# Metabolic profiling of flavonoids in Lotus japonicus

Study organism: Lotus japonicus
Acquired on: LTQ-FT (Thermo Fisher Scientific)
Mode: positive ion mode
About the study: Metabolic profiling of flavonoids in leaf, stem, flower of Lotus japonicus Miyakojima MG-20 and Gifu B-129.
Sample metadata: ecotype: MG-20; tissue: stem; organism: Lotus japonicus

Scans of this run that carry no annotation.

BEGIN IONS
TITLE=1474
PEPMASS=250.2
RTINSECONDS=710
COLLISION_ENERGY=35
101.0 6
114.9 31
116.0 2
117.0 13
118.0 1
133.1 2
173.0 100
174.1 11
175.2 6
191.0 1
231.0 6
END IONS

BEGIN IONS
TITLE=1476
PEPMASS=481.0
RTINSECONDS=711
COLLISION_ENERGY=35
438.0 23
439.2 18
440.0 100
441.1 16
455.4 4
456.8 6
457.6 14
458.7 2
461.1 3
END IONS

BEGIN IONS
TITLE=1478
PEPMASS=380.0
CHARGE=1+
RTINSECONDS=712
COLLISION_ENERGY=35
130.3 1
202.1 5
219.0 43
310.0 14
311.0 42
311.9 100
312.9 12
363.2 2
END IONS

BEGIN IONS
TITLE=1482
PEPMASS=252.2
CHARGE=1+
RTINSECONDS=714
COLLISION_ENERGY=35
173.1 1
174.3 1
175.0 3
195.2 1
207.1 100
208.2 12
211.2 2
234.0 1
234.9 2
END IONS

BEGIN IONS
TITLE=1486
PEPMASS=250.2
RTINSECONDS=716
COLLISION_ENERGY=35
101.0 4
115.0 30
116.1 3
117.1 12
133.0 2
173.0 100
174.1 10
175.0 6
191.0 1
209.0 1
231.1 4
END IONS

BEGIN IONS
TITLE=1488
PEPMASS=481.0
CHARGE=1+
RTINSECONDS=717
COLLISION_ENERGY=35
437.9 36
439.0 13
440.0 100
440.9 17
455.6 7
456.7 2
457.5 16
458.7 1
461.0 1
END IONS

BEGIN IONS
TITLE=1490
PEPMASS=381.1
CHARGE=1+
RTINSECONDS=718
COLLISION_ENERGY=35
202.0 8
219.1 100
220.2 8
311.9 90
313.0 13
314.0 8
345.2 1
363.2 3
END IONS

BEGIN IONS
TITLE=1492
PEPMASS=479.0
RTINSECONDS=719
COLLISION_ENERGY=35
437.9 100
438.9 19
454.9 4
455.6 14
456.5 2
461.1 1
END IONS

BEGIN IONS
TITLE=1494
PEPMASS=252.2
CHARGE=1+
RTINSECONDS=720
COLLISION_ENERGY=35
173.1 2
174.2 2
175.2 4
195.0 1
197.1 2
207.1 100
208.1 10
211.0 2
230.2 1
233.1 1
234.3 2
235.2 1
236.3 1
END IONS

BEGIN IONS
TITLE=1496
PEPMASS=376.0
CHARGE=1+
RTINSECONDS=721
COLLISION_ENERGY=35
307.9 100
308.9 14
END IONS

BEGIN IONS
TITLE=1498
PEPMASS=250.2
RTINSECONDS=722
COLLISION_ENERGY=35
97.1 1
101.1 5
115.0 33
116.0 3
117.1 12
133.0 2
159.1 1
173.0 100
174.0 11
175.0 7
191.0 1
209.1 1
231.0 5
232.2 1
END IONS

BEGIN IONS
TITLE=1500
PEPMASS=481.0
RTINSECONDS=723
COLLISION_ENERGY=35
438.0 15
439.1 18
439.9 100
440.9 18
455.6 2
456.6 4
457.6 15
458.5 2
END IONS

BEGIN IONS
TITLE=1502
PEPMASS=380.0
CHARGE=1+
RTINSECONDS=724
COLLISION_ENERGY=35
202.1 3
219.0 35
310.0 13
311.0 40
311.9 100
313.0 16
363.0 2
END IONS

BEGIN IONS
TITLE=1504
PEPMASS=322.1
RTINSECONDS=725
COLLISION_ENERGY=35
158.0 7
175.1 2
176.1 13
177.1 1
193.0 100
194.0 8
233.1 4
234.0 1
249.1 2
280.2 1
281.1 1
286.1 1
303.0 1
304.1 9
305.1 3
END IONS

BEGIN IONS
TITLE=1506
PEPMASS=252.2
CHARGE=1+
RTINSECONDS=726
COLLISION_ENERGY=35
117.1 1
173.1 2
174.1 1
175.1 3
195.2 2
197.2 1
207.0 100
208.1 9
210.0 2
233.2 1
234.1 1
235.3 1
END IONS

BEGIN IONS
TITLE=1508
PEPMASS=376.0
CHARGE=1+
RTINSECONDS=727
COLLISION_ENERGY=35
307.9 100
308.9 12
END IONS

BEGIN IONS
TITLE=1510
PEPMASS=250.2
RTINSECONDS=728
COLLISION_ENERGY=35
101.0 7
115.0 33
116.0 3
117.0 10
133.0 1
173.0 100
174.0 11
175.0 7
191.1 2
209.0 2
231.0 5
232.0 1
233.0 1
END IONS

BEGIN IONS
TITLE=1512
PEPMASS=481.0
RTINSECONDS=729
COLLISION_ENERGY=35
438.0 20
439.0 12
439.9 100
441.0 17
455.6 3
456.6 3
457.6 17
458.6 2
END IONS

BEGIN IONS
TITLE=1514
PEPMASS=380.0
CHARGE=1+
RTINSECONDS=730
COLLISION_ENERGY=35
130.3 1
202.1 1
219.0 12
310.0 15
311.0 45
312.0 100
313.0 12
363.2 1
END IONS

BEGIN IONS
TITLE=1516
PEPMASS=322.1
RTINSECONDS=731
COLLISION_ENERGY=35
158.0 5
175.0 2
176.1 13
193.1 100
194.1 7
233.2 4
248.9 1
304.1 6
305.2 1
END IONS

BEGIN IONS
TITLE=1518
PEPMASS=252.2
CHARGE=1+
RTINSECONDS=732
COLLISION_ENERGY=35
115.0 1
117.1 2
151.2 1
172.9 1
174.0 1
175.0 5
195.1 2
207.1 100
208.1 10
210.4 2
211.1 2
233.0 1
234.1 3
235.1 2
END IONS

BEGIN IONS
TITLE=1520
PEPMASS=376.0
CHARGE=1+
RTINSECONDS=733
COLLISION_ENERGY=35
308.0 100
309.0 12
END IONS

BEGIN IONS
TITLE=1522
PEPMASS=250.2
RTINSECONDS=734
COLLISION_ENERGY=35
101.1 6
115.0 34
116.1 3
117.0 12
133.1 1
173.0 100
174.1 13
175.0 7
191.0 2
209.0 2
230.9 6
232.1 1
END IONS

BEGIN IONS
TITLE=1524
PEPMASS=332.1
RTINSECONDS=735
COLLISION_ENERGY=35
108.2 2
136.1 2
152.1 8
170.1 19
171.2 2
287.2 5
290.1 1
291.0 1
314.1 100
315.2 16
END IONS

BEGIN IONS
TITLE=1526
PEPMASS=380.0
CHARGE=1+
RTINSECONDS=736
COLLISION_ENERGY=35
130.2 1
202.0 4
219.2 31
309.9 17
310.9 46
311.9 100
312.9 14
363.1 3
END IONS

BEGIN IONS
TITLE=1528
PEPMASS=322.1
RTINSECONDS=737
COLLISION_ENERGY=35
158.0 6
175.1 3
176.1 11
177.1 1
193.1 100
194.1 6
233.0 4
304.2 7
END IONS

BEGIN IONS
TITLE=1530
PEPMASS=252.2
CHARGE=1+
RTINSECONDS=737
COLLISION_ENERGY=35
173.2 2
174.0 3
175.1 4
195.2 1
197.3 1
207.1 100
208.1 9
210.0 2
211.1 2
219.0 1
233.2 1
234.3 1
235.1 2
END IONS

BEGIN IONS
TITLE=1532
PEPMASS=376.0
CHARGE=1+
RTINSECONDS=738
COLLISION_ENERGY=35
307.9 100
308.9 12
END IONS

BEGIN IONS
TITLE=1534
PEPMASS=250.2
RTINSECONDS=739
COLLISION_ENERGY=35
97.1 1
101.0 6
114.9 34
116.2 3
117.1 14
133.1 2
159.0 1
173.0 100
174.0 12
175.0 7
231.0 6
233.1 1
END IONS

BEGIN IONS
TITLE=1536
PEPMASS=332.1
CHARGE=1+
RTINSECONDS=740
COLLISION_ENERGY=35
108.2 2
136.1 2
152.1 9
170.1 9
287.1 3
314.1 100
315.1 16
END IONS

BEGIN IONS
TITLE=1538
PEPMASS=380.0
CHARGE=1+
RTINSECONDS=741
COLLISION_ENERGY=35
202.0 3
219.2 17
310.0 13
311.0 42
312.0 100
313.1 12
END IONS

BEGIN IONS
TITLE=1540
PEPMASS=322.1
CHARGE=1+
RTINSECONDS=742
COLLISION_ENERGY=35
158.1 5
175.1 2
176.1 12
193.0 100
194.1 7
233.1 5
304.1 7
305.1 2
END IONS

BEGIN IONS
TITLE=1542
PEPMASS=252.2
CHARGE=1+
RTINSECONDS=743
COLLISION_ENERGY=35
115.2 1
116.1 1
173.1 2
174.2 1
175.1 5
177.2 1
195.2 2
197.2 1
207.1 100
208.1 10
210.1 1
211.2 3
234.3 2
235.1 2
243.3 1
END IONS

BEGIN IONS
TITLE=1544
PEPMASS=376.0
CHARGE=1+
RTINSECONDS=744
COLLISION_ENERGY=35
308.0 100
308.9 13
END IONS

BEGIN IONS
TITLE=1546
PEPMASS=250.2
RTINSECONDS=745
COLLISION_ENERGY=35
101.1 7
115.0 34
116.1 2
117.1 14
133.0 2
173.0 100
174.0 12
174.9 9
176.0 1
191.1 1
231.0 6
232.1 1
END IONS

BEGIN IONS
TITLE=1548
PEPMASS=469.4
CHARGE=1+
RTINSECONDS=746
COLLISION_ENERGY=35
219.0 34
235.2 100
236.2 12
251.1 20
314.1 13
422.2 18
423.0 29
423.9 45
425.1 32
427.8 20
428.8 25
430.0 15
449.5 23
451.3 56
452.1 55
453.2 34
455.3 12
460.1 18
END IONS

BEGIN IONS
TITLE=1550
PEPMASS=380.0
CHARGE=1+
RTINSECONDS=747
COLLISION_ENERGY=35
202.0 1
219.1 12
310.0 19
311.0 39
311.9 100
313.0 14
END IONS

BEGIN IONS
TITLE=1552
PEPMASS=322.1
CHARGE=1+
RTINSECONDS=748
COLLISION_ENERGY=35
158.0 7
175.2 3
176.1 11
193.0 100
194.0 8
233.0 5
304.1 6
305.2 1
END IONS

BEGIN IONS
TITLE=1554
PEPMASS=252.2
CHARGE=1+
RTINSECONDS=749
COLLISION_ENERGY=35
117.0 1
173.0 3
174.0 2
175.1 5
205.1 1
207.1 100
208.1 9
209.9 4
211.0 3
212.0 2
231.9 2
233.0 1
235.1 2
END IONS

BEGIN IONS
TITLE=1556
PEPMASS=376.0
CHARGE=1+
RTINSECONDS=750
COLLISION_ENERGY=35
307.9 100
308.9 13
END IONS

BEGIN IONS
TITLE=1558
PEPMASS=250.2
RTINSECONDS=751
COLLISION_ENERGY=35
101.1 6
115.0 33
116.2 3
117.0 11
118.1 1
133.0 2
135.2 1
159.1 2
173.0 100
174.0 10
175.0 7
209.0 2
210.0 1
230.9 6
END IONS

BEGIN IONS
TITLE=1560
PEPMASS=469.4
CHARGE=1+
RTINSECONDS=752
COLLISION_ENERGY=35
219.2 28
235.3 100
245.1 18
251.1 41
370.9 14
397.1 11
411.0 13
423.0 33
424.0 49
425.1 36
428.0 28
428.9 30
449.3 14
450.2 24
451.1 49
452.0 41
453.1 37
462.4 11
END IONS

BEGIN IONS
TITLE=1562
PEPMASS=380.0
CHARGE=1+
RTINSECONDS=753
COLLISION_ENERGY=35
202.1 1
219.1 7
310.0 25
311.0 47
312.0 100
313.0 14
END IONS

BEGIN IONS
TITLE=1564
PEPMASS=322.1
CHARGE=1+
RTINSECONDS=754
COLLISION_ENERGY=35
158.1 7
175.1 2
176.1 12
177.2 1
193.0 100
194.2 7
233.2 4
304.2 6
END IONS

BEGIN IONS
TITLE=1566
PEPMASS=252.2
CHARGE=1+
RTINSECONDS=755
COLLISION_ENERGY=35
117.1 1
150.3 1
151.1 1
174.0 2
175.1 5
179.0 2
205.0 1
207.1 100
208.2 9
209.5 1
210.1 14
211.1 2
212.1 6
231.9 2
233.1 1
234.0 2
235.0 2
243.5 1
END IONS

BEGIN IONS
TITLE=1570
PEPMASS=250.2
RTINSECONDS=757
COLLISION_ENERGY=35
100.9 5
115.0 29
116.3 4
117.1 10
118.2 1
132.9 2
173.0 100
174.0 12
175.0 9
209.1 2
210.1 4
230.9 5
231.9 1
END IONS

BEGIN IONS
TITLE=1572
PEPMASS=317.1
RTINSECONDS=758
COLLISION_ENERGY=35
170.0 100
245.0 1
270.0 1
271.0 3
298.0 2
299.1 4
END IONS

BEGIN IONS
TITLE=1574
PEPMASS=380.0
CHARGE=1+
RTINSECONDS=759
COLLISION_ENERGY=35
202.1 2
219.1 11
310.0 19
311.0 41
312.0 100
313.0 10
END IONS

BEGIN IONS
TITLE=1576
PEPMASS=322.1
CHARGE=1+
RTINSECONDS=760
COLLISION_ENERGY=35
158.1 6
175.1 3
176.1 10
193.1 100
194.1 6
233.1 5
304.2 7
END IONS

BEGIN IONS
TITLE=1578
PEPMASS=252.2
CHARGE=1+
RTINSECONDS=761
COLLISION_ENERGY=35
150.1 4
151.1 1
173.0 2
174.4 4
175.2 4
179.1 3
181.2 2
194.9 1
207.1 100
208.2 9
210.0 21
211.1 3
212.0 11
227.4 1
232.3 3
233.3 1
234.0 1
235.1 1
END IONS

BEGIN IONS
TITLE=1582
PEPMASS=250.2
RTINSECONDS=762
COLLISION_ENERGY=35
101.0 5
114.9 27
116.1 2
117.1 10
133.0 1
173.1 100
174.1 10
175.0 9
191.2 1
209.0 2
210.0 5
230.9 6
END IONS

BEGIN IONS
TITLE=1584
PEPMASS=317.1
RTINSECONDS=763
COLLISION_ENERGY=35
170.1 100
269.9 1
271.0 3
299.0 2
END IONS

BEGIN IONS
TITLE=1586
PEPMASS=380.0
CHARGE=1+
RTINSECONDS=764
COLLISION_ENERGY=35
202.0 1
219.2 11
310.0 22
310.9 39
311.9 100
312.9 13
361.2 1
END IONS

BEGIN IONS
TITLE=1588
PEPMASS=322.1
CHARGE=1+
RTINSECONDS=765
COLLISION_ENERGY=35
158.0 7
175.0 3
176.0 13
193.1 100
194.2 6
233.0 4
304.1 6
305.1 1
END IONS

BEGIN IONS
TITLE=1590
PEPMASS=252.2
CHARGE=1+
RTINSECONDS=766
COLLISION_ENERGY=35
173.1 2
174.0 2
175.0 3
179.0 1
181.1 3
197.1 1
206.4 4
207.1 100
208.2 11
210.0 14
211.0 3
212.0 8
231.3 2
233.0 2
234.2 1
235.0 3
241.2 2
242.4 1
END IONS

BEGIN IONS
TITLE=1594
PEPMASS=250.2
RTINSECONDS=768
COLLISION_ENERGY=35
101.0 6
115.0 33
115.9 2
117.0 10
133.1 1
173.0 100
174.0 11
175.0 8
191.1 1
210.1 5
230.9 5
231.9 1
END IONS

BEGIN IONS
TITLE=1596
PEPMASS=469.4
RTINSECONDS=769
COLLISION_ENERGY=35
219.1 8
221.2 7
235.2 27
250.9 8
295.0 5
321.0 16
322.1 100
378.2 7
386.0 6
388.1 6
396.0 10
422.9 15
424.0 11
427.1 8
449.2 10
450.1 28
451.0 10
452.1 14
END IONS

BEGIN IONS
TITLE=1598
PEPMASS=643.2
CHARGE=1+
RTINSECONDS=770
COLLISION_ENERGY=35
193.1 6
215.2 1
233.2 1
304.2 1
322.1 100
375.9 1
END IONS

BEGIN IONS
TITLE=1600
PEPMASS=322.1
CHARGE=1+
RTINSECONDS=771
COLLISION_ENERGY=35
158.0 6
175.1 3
176.1 13
193.0 100
194.1 8
233.0 4
304.1 7
305.1 1
END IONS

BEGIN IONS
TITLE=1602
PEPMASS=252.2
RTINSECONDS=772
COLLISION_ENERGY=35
115.1 1
116.1 1
151.1 1
173.1 1
174.1 2
175.1 5
179.0 6
181.0 3
190.1 1
207.1 100
208.2 9
210.0 33
211.0 6
212.0 18
231.7 3
232.9 2
234.0 2
235.1 1
END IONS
